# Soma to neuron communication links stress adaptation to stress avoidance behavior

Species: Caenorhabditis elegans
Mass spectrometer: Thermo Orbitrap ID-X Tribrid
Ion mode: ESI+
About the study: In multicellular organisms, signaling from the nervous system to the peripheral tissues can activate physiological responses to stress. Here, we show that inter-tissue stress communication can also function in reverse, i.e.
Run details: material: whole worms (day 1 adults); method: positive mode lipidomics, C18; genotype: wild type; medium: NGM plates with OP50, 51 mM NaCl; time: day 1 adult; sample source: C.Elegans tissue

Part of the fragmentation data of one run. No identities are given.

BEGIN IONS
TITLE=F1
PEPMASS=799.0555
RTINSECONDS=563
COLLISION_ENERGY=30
392.1941 6
338.1826 6
261.9440 6
197.1639 5
186.0782 12
185.0770 16
184.0732 100
146.9823 11
86.0963 10
END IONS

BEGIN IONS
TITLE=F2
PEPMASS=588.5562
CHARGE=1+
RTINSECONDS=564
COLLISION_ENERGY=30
564.9542 97
499.3722 89
291.3820 85
125.4188 100
109.5992 85
END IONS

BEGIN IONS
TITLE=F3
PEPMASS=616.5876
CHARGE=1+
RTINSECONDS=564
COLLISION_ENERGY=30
600.0199 86
575.4160 84
559.9279 85
543.7327 82
528.2073 83
508.6863 72
468.2720 85
465.1852 80
463.1358 81
400.8063 72
386.2400 82
370.1725 78
356.6989 100
321.9402 92
309.9332 74
297.8329 89
279.2986 81
276.8085 96
264.9940 99
256.1459 81
255.1382 75
246.1890 77
194.2234 84
191.8476 75
170.8645 80
169.9166 78
168.1749 82
155.9348 84
151.0559 76
134.8365 76
115.9437 92
105.1294 76
105.0408 85
104.8805 70
101.0833 88
81.9344 71
END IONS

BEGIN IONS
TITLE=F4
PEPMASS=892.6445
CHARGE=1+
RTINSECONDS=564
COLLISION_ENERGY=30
727.7945 36
576.9536 36
184.0742 100
181.2222 36
161.8405 32
END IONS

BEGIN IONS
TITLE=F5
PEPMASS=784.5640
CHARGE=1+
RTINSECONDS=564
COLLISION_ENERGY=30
394.7044 3
187.0809 6
186.0776 37
185.0765 37
184.0731 100
86.0962 4
END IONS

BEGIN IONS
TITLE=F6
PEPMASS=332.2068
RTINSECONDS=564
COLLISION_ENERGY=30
328.5386 81
137.7664 100
129.6543 70
95.3953 89
84.9581 83
END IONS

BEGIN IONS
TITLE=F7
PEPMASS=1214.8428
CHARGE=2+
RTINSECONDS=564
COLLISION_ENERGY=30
950.8948 29
812.5332 30
695.4174 27
614.0270 33
184.0732 100
END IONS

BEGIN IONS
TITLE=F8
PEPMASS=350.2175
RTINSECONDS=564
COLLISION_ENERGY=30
203.7183 100
197.1414 94
141.9509 87
141.7537 84
125.0491 79
117.7565 88
77.8169 83
68.4110 98
52.2331 86
51.1468 95
END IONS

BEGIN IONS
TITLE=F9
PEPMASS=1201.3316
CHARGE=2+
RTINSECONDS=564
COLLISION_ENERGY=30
2134.4397 11
829.5676 16
769.4778 12
645.4835 18
619.4659 12
524.3135 12
345.6524 11
233.7851 9
184.0734 100
END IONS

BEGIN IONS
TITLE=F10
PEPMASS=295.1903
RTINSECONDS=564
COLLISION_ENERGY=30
221.9655 100
150.6331 83
146.4092 100
144.5271 89
126.0757 98
72.6886 92
72.5025 95
69.5353 99
END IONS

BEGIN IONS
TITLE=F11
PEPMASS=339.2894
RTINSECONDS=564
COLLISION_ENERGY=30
205.3117 95
90.7511 92
89.6830 89
70.2789 100
END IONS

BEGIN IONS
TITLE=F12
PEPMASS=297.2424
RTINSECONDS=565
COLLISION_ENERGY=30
286.8617 81
276.9633 74
275.0013 75
264.7369 80
261.1192 79
246.9769 74
236.1770 75
236.1121 82
233.7334 81
227.2865 74
214.2635 89
199.8977 76
185.1139 100
184.0721 79
169.0864 74
155.1118 96
147.0412 85
141.1799 90
134.1562 72
119.0038 87
118.8521 83
116.9841 82
102.0402 99
100.0055 75
95.9267 76
90.0266 76
86.9361 83
84.0680 96
76.8859 83
71.0554 75
65.0592 81
62.0910 72
59.9316 79
58.9730 72
57.0364 82
51.0235 87
END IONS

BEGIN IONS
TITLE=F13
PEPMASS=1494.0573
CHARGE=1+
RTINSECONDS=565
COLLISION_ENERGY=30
863.2441 13
415.9789 10
184.0730 100
END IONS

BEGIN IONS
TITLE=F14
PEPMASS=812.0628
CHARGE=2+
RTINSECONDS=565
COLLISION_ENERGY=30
1558.4393 11
1423.3054 12
524.3117 13
476.7448 12
266.2341 11
187.0816 13
186.0788 45
185.0771 41
184.0731 100
171.6991 9
END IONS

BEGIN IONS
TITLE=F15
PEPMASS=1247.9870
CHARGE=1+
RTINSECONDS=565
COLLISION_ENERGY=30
682.0002 61
428.1033 49
294.3563 58
184.0735 100
END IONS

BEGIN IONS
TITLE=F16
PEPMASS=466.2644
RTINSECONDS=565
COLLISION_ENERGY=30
107.0086 89
61.5666 98
57.8645 100
END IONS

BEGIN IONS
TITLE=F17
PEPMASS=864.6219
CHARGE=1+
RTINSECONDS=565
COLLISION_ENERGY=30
806.5763 5
184.0732 100
END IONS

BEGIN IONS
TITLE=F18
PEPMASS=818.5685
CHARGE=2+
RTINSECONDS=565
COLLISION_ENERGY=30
645.4866 4
184.0732 100
END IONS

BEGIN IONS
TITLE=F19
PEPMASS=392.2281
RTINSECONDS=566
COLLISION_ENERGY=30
333.6598 12
150.0265 46
149.0231 100
119.0531 12
58.9540 11
END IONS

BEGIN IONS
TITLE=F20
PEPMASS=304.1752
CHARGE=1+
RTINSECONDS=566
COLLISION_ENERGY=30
242.9961 75
120.6304 93
82.1484 81
79.9744 100
75.0143 74
59.7670 73
53.1317 88
END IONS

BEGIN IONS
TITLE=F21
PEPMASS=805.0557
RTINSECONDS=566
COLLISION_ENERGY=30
621.4782 3
184.0733 100
86.0962 6
END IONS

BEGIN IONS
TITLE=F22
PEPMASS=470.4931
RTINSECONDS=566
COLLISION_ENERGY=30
459.0916 85
173.1506 88
136.0178 83
131.8326 100
65.0358 81
64.9583 92
63.9061 80
END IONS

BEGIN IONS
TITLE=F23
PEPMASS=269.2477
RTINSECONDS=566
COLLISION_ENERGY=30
227.1607 100
181.3626 94
51.1088 95
50.5298 91
END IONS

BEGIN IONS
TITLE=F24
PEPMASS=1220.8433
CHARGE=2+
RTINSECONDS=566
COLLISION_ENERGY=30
2048.0964 7
1572.0654 8
829.5493 12
828.5559 21
806.5768 10
769.4807 21
753.4901 6
646.4927 15
645.4813 28
524.3162 14
504.3423 8
184.0732 100
180.4426 5
178.0053 6
END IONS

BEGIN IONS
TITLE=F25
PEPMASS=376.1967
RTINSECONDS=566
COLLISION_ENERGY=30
153.7139 92
142.7786 88
131.1425 97
110.0786 100
109.4348 91
103.5457 91
95.6938 84
65.9288 89
61.5632 96
END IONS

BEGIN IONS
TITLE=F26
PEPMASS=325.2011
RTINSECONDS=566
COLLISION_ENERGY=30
76.4140 100
69.2145 89
68.9178 72
58.6007 83
50.5562 86
END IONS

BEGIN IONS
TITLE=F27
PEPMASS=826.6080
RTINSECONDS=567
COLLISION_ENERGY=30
683.5823 11
525.3210 14
524.3155 24
184.0731 100
END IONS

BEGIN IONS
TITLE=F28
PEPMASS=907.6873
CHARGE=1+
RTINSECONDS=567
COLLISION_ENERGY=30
617.4271 24
184.0743 100
171.1010 22
END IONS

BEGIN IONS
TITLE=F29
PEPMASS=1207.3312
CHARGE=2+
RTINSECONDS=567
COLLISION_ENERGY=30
828.5571 13
729.8118 10
645.4859 24
524.3154 12
343.9211 8
318.5741 9
314.2594 11
253.5983 9
184.0733 100
END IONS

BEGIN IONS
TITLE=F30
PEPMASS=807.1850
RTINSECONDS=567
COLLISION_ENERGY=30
185.0766 5
184.0734 100
86.0963 3
END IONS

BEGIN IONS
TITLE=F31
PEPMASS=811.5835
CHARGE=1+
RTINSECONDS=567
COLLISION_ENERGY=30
749.3455 4
606.0817 4
218.9141 5
187.0805 17
186.0780 54
185.0765 49
184.0732 100
139.8423 4
125.0006 6
86.0968 5
END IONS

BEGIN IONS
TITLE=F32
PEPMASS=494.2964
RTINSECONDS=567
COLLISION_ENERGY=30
387.1877 88
253.4769 82
63.8411 81
63.3677 100
59.3624 79
55.3978 77
END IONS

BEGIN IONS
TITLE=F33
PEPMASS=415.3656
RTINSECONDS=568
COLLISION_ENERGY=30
406.7848 69
220.5778 71
134.6553 76
119.0856 100
117.4700 70
114.1890 68
98.5743 73
77.3837 76
74.5621 71
57.3433 67
55.8152 75
51.1467 74
END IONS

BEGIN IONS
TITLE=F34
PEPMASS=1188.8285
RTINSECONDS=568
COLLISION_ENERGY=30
633.6348 43
563.1663 52
467.8954 41
184.0735 100
END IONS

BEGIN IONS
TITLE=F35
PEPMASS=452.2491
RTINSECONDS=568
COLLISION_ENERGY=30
258.7303 86
103.8513 84
88.3645 100
71.7813 88
70.2471 84
63.4491 78
57.0531 87
END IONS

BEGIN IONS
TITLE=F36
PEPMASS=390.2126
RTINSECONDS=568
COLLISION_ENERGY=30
149.0236 100
111.9236 28
71.0857 24
67.5666 28
53.1275 27
END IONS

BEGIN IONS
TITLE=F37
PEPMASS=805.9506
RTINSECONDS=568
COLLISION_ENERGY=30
184.0734 100
END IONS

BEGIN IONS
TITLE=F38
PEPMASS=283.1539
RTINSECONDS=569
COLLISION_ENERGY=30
258.5376 99
250.5344 97
217.1729 100
201.5087 98
105.5510 99
101.4002 96
END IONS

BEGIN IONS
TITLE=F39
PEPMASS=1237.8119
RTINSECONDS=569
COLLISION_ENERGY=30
1185.7083 16
578.0768 18
524.3152 75
504.3463 63
363.9848 18
287.2956 16
284.0386 16
184.0736 100
END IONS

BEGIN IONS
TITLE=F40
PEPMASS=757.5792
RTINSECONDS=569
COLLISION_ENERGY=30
185.0767 14
184.0733 100
86.0964 3
END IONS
